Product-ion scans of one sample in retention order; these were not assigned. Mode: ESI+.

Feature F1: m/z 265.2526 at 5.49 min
(80.056 6)
(81.069 6)
(82.063 7)
(82.073 6)
(83.084 10)
(89.057 7)
(92.048 8)
(95.084 26)
(97.061 8)
(97.100 7)
(105.068 8)
(111.077 9)
(111.115 10)
(115.112 9)
(123.117 9)
(139.147 8)
(151.151 6)
(159.098 6)
(161.090 9)
(163.150 9)
(180.999 8)
(200.204 6)
(241.069 3)
(247.245 15)
(248.260 7)
(265.253 100)

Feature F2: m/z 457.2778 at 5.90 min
(79.052 1)
(81.067 2)
(85.101 2)
(89.058 4)
(93.066 1)
(95.086 3)
(123.045 1)
(123.115 2)
(133.084 3)
(149.006 1)
(166.089 2)
(171.010 1)
(175.089 1)
(211.193 1)
(213.022 1)
(217.195 1)
(223.168 1)
(227.192 4)
(228.204 2)
(236.172 2)
(244.142 1)
(254.194 1)
(255.232 44)
(256.231 8)
(257.136 1)
(274.254 1)
(323.268 1)
(324.256 1)
(333.188 1)
(341.090 1)
(366.659 1)
(413.285 3)
(434.022 1)
(455.184 2)
(455.233 2)
(457.279 100)

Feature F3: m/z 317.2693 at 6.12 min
(81.069 10)
(85.101 6)
(95.084 12)
(109.100 3)
(111.116 4)
(137.135 3)
(151.149 3)
(211.206 11)
(255.233 100)
(256.236 19)

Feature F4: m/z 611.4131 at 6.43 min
(79.053 1)
(81.069 1)
(89.059 2)
(93.070 1)
(95.085 2)
(109.101 1)
(121.100 1)
(133.086 2)
(135.117 2)
(177.111 1)
(189.163 1)
(203.181 1)
(255.234 1)
(269.248 7)
(270.249 1)
(331.172 1)
(429.296 4)
(430.304 1)
(489.317 3)
(549.343 2)
(550.342 1)
(608.379 3)
(609.361 42)
(611.413 100)

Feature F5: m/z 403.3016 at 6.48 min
(99.116 2)
(127.109 3)
(171.138 100)
(172.140 7)
(255.232 4)
(401.267 4)

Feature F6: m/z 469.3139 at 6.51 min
(121.101 1)
(150.135 1)
(163.146 1)
(171.137 1)
(255.232 1)
(287.274 1)
(289.286 1)
(351.213 1)
(466.312 1)
(467.294 1)
(469.313 100)

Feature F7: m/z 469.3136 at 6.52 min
(81.070 1)
(83.086 1)
(85.064 1)
(87.042 2)
(93.052 1)
(93.068 1)
(107.082 1)
(110.103 1)
(117.092 1)
(121.100 2)
(126.030 1)
(127.115 1)
(135.114 1)
(141.092 2)
(147.081 1)
(158.155 1)
(175.145 1)
(177.108 1)
(187.039 1)
(255.027 1)
(255.233 1)
(263.245 1)
(277.162 1)
(288.199 1)
(291.187 1)
(293.201 1)
(323.676 1)
(351.148 1)
(351.214 2)
(361.255 1)
(398.265 1)
(429.332 1)
(466.280 2)
(467.259 4)
(467.292 3)
(469.315 100)

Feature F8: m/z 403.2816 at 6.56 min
(84.089 3)
(93.070 2)
(109.099 2)
(123.000 3)
(123.121 2)
(164.964 2)
(169.080 2)
(171.138 21)
(172.137 3)
(175.985 1)
(179.001 4)
(196.024 3)
(197.084 4)
(199.130 2)
(217.121 4)
(233.135 2)
(249.079 3)
(253.089 2)
(255.206 3)
(255.232 7)
(256.235 2)
(285.228 3)
(296.301 3)
(325.269 2)
(346.160 2)
(363.170 2)
(377.118 4)
(395.209 2)
(400.773 4)
(400.886 2)
(401.274 5)
(403.283 100)

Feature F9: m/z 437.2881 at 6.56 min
(81.068 2)
(85.101 2)
(91.054 1)
(93.069 2)
(95.085 2)
(98.984 50)
(109.100 3)
(116.995 6)
(121.102 1)
(137.134 3)
(139.148 1)
(147.117 2)
(165.169 1)
(178.163 1)
(181.105 1)
(235.237 2)
(255.238 1)
(290.332 1)
(315.216 1)
(375.290 2)
(377.268 13)
(378.267 2)
(391.317 1)
(419.104 2)
(435.305 10)
(437.288 100)

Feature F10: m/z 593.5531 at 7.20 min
(89.078 6)
(133.114 5)
(283.324 100)
(284.327 14)
(309.343 4)
(311.361 15)
(312.366 2)

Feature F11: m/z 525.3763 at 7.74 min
(142.036 1)
(171.142 1)
(172.144 1)
(227.199 1)
(247.244 1)
(289.261 1)
(311.295 2)
(522.464 1)
(522.599 1)
(523.361 1)
(523.460 1)
(525.376 100)

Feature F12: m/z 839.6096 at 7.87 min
(171.138 95)
(172.141 10)
(199.169 16)
(227.201 17)
(228.205 2)
(255.232 100)
(256.235 17)
(303.215 2)
(835.568 2)

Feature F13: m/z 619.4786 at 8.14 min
(89.060 4)
(117.091 3)
(133.086 4)
(171.138 89)
(172.141 8)
(177.113 2)
(199.169 18)
(200.171 2)
(227.200 22)
(255.232 100)
(256.235 13)
(339.326 98)
(340.329 17)
(616.449 9)

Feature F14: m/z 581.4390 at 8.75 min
(81.071 1)
(83.084 1)
(161.134 1)
(171.135 1)
(227.202 1)
(255.230 2)
(256.202 1)
(283.259 1)
(325.192 1)
(561.484 1)
(581.439 100)

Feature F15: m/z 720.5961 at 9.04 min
(171.137 31)
(172.141 4)
(199.169 12)
(227.201 87)
(228.205 14)
(255.232 95)
(256.235 12)
(257.238 2)
(283.263 11)
(284.268 2)
(311.294 32)
(312.300 8)
(720.598 100)

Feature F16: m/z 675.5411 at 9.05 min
(199.170 8)
(227.201 100)
(228.204 12)
(255.232 99)
(256.235 15)
(283.264 8)

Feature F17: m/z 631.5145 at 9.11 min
(199.170 6)
(227.200 100)
(228.204 13)
(255.232 98)
(256.235 16)
(283.263 7)

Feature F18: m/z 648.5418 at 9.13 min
(199.168 11)
(200.172 2)
(227.200 100)
(228.203 14)
(255.232 100)
(256.237 17)
(257.238 2)
(264.271 2)
(283.264 20)
(284.269 3)
(311.293 2)
(425.279 2)
(648.534 15)

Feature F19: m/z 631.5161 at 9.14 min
(171.138 7)
(199.170 22)
(227.200 96)
(228.203 12)
(255.232 100)
(256.236 16)
(283.263 24)
(284.270 4)
(311.294 8)
(312.299 3)

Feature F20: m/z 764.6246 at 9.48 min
(95.086 4)
(199.169 25)
(200.169 2)
(227.201 96)
(228.204 12)
(255.231 63)
(256.236 10)
(271.227 3)
(283.264 100)
(284.267 19)
(285.268 5)
(311.295 28)
(312.297 7)
(415.338 2)
(513.347 3)
(764.623 78)

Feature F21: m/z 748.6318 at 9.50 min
(83.086 1)
(95.085 1)
(199.172 1)
(227.201 24)
(228.204 2)
(255.232 14)
(256.235 1)
(283.265 21)
(284.266 4)
(285.272 1)
(309.282 1)
(311.293 2)
(312.298 3)
(391.742 1)
(745.519 1)
(748.632 100)

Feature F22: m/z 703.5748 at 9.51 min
(199.171 5)
(227.201 100)
(228.204 15)
(255.233 44)
(256.237 6)
(283.263 88)
(284.269 14)
(311.294 5)

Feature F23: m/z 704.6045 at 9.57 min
(98.992 3)
(114.090 2)
(119.084 3)
(127.113 2)
(133.087 2)
(150.103 3)
(170.119 2)
(171.144 3)
(172.144 3)
(175.122 2)
(184.208 2)
(185.133 2)
(199.173 2)
(227.200 54)
(228.204 8)
(255.232 16)
(258.148 2)
(283.264 39)
(284.267 4)
(309.271 4)
(322.371 2)
(327.287 2)
(328.290 2)
(349.273 2)
(350.167 2)
(405.165 3)
(419.224 3)
(425.304 2)
(639.531 2)
(662.617 3)
(701.336 2)
(701.400 4)
(701.496 5)
(701.606 2)
(702.496 3)
(704.602 100)

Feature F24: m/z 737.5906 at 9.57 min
(227.199 1)
(284.268 1)
(310.068 1)
(700.600 1)
(735.456 1)
(735.561 1)
(737.590 100)

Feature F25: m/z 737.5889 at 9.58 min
(227.205 1)
(283.267 2)
(311.290 1)
(453.317 1)
(481.355 1)
(716.623 1)
(735.420 1)
(735.493 2)
(735.581 1)
(737.589 100)

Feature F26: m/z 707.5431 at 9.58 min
(199.162 1)
(227.200 2)
(228.205 1)
(255.230 1)
(256.234 1)
(283.261 1)
(311.291 1)
(359.223 1)
(704.490 1)
(704.608 6)
(705.494 1)
(705.603 4)
(707.541 100)

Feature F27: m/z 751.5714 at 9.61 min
(89.059 2)
(91.053 3)
(109.098 2)
(131.083 2)
(185.135 1)
(203.105 2)
(227.198 2)
(228.812 2)
(279.136 2)
(283.257 7)
(310.281 2)
(311.292 2)
(312.311 2)
(366.263 2)
(470.329 2)
(551.384 2)
(633.579 2)
(636.560 1)
(637.620 1)
(691.396 2)
(742.313 1)
(747.518 3)
(747.673 2)
(748.526 7)
(748.620 9)
(748.676 3)
(748.767 1)
(749.511 6)
(749.565 3)
(749.643 5)
(750.053 1)
(751.571 100)

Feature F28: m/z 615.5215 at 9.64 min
(79.058 4)
(83.083 3)
(85.102 9)
(95.082 5)
(96.092 4)
(99.077 6)
(105.113 4)
(150.987 3)
(160.931 3)
(166.953 4)
(170.106 4)
(188.993 4)
(199.170 7)
(212.235 3)
(219.971 3)
(227.202 87)
(228.205 9)
(229.207 3)
(229.937 7)
(231.001 4)
(242.196 4)
(255.232 82)
(256.231 7)
(275.066 4)
(282.158 3)
(283.265 100)
(283.873 4)
(284.269 23)
(285.275 4)
(311.300 7)
(339.294 4)
(372.136 5)
(421.149 4)
(457.289 5)
(573.363 3)
(613.597 6)

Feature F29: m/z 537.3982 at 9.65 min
(97.099 3)
(101.072 3)
(145.105 4)
(177.170 5)
(218.192 2)
(255.204 2)
(255.237 3)
(256.262 3)
(270.279 2)
(282.272 2)
(311.280 4)
(355.217 3)
(534.517 2)
(537.398 100)

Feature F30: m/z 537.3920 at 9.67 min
(100.111 5)
(101.067 17)
(233.210 7)
(240.179 7)
(258.222 6)
(264.267 6)
(267.267 5)
(282.281 7)
(298.287 7)
(300.309 8)
(316.319 8)
(327.206 11)
(330.263 4)
(523.529 4)
(531.522 3)
(535.302 4)
(535.529 5)
(537.393 100)

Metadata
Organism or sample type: Homo sapiens
Acquired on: maXis
Method: maXis QTOF LC-MS
Title: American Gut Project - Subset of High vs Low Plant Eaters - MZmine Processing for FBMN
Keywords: Metabolomics, Feature Based Molecular Networking
